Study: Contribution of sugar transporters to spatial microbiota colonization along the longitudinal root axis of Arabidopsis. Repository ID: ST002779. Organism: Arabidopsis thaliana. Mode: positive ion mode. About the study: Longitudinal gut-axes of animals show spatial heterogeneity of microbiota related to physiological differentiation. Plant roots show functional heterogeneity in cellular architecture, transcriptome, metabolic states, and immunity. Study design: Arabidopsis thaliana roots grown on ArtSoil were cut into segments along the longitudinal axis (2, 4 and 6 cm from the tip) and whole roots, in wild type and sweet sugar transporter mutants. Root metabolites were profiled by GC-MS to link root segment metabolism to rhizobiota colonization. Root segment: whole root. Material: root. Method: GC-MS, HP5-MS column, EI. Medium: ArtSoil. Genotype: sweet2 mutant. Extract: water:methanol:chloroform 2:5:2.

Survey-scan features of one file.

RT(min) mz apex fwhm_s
5.12 163.0 1.2e4 1
5.14 102.0 5.5e3 2
5.14 159.0 3.1e3 1
5.15 133.0 2.0e4 2
5.15 100.0 1.6e4 2
5.15 81.0 1.2e4 2
5.15 99.0 1.0e4 1
5.15 115.0 9.3e3 1
5.15 157.0 9.1e3 1
5.15 117.0 9.0e3 2
5.15 141.0 8.6e3 1
5.15 121.0 8.0e3 1
5.15 96.6 5.7e3 1
5.15 139.0 5.6e3 1
5.15 114.0 3.7e3 1
5.15 122.9 3.7e3 1
5.15 113.0 3.6e3 2
5.15 120.0 2.8e3 2
5.15 68.1 2.5e3 2
5.15 88.0 1.8e4 2
5.15 208.0 1.7e4 1
5.15 109.0 4.4e3 2
5.15 65.0 4.0e3 2
5.16 98.0 4.3e3 3
5.18 89.0 7.1e3 2
5.19 159.0 5.2e3 1
5.20 84.0 3.7e3 2
5.21 221.0 4.6e3 1
5.21 235.0 3.0e3 1
5.25 173.0 3.6e3 1
5.26 117.0 1.6e4 2
5.27 133.0 1.3e4 2
5.27 105.0 6.3e3 2
5.28 85.1 8.3e3 2
5.31 189.0 2.8e3 1
5.32 204.1 4.7e3 1
5.32 159.1 1.3e4 1
5.33 160.0 3.0e3 1
5.33 118.0 2.0e4 2
5.33 90.0 1.4e4 1
5.33 100.0 1.1e4 2
5.33 97.0 6.1e3 2
5.33 112.0 5.4e3 1
5.33 92.0 3.7e3 2
5.33 62.0 3.0e3 4
5.33 91.0 1.7e4 2
5.33 116.0 4.5e3 2
5.33 198.0 4.0e3 1
5.33 228.0 2.6e3 1
5.33 220.0 2.4e3 1
5.36 157.0 1.8e4 1
5.36 104.0 1.5e4 2
5.36 177.1 1.4e4 1
5.36 125.0 1.4e4 1
5.36 123.0 1.3e4 1
5.36 96.0 9.5e3 2
5.36 137.0 9.3e3 1
5.36 61.0 8.4e3 2
5.36 117.0 8.3e3 3
5.36 87.0 7.4e3 2
5.36 105.0 7.4e3 3
5.36 124.0 5.5e3 1
5.36 111.0 4.0e3 2
5.37 119.0 1.8e4 1
5.37 156.0 1.3e4 1
5.37 216.1 1.2e4 1
5.37 231.1 5.1e3 1
5.37 181.0 3.4e3 2
5.38 66.9 4.0e3 10
5.38 101.0 6.4e3 9
5.39 115.0 5.0e3 4
5.39 150.0 3.8e3 3
5.40 251.0 3.8e3 2
5.40 207.0 1.8e4 2
5.40 175.0 1.6e4 1
5.40 249.0 8.6e3 1
5.40 193.0 5.7e3 3
5.40 177.0 4.3e3 2
5.40 176.0 3.7e3 1
5.40 267.0 3.1e3 1
5.40 161.0 2.9e3 2
5.40 125.0 2.5e3 1
5.40 247.0 2.3e3 1
5.41 262.1 1.5e4 1
5.41 189.0 1.1e4 1
5.41 159.1 9.2e3 2
5.41 174.0 4.6e3 1
5.41 95.0 2.8e3 1
5.42 160.0 1.1e4 1
5.46 99.0 2.7e3 2
5.47 132.0 1.4e4 2
5.47 89.0 5.2e3 2
5.51 84.1 7.6e3 2
5.51 99.1 6.5e3 1
5.51 98.1 5.6e3 1
5.51 112.0 2.4e3 1
5.51 85.1 1.9e4 1
5.51 142.1 6.6e3 1
5.52 81.0 8.6e3 1
5.52 155.0 8.2e3 1
